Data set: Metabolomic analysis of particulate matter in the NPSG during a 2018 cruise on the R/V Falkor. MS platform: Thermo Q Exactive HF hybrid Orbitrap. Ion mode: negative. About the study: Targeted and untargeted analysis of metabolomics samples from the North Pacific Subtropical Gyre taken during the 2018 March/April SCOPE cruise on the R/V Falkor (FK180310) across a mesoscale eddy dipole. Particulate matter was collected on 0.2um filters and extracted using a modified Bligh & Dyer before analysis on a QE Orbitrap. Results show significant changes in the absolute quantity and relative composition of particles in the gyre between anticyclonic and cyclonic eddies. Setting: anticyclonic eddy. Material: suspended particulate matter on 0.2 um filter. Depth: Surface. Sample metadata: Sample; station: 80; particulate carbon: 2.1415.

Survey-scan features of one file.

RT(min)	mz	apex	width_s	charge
8.49	253.093	5.1e4	13	-
8.49	189.880	4.5e4	16	-
8.49	150.055	4.5e4	24	-
8.49	191.093	4.0e4	7	-
8.54	197.957	1.3e5	50	-
8.54	347.171	5.9e4	26	-
8.54	183.066	4.2e4	7	-
8.55	60.869	1.8e5	6	-
8.55	241.108	4.5e4	9	-
8.55	209.934	4.2e4	9	-
8.57	61.027	5.4e4	11	-
8.57	155.071	5.1e4	12	-
8.57	138.859	4.7e4	10	-
8.57	216.856	4.7e4	9	-
8.57	303.145	4.6e4	8	-
8.57	287.114	4.3e4	25	-
8.57	249.098	4.3e4	5	-
8.58	61.027	5.8e4	25	-
8.58	162.066	5.6e4	22	-
8.58	101.034	4.7e4	7	-
8.60	68.013	1.4e5	5	-
8.60	69.008	7.0e4	30	-
8.60	149.046	5.8e4	12	-
8.60	290.074	5.0e4	7	-
8.60	319.140	4.1e4	8	-
8.60	293.125	3.6e4	7	-
8.61	217.048	5.9e5	17	-
8.61	291.067	1.3e5	21	-
8.61	200.951	4.4e4	6	-
8.61	203.056	3.3e4	10	-
8.63	219.045	2.3e5	15	-
8.63	177.040	4.3e4	32	-
8.63	321.156	3.6e4	7	-
8.64	181.071	1.3e5	18	-
8.64	253.942	3.8e4	15	-
8.64	162.838	2.9e4	8	-
8.66	335.172	5.7e4	28	-
8.66	210.078	4.4e4	26	-
8.66	100.003	3.6e4	39	-
8.68	96.921	1.6e5	29	-
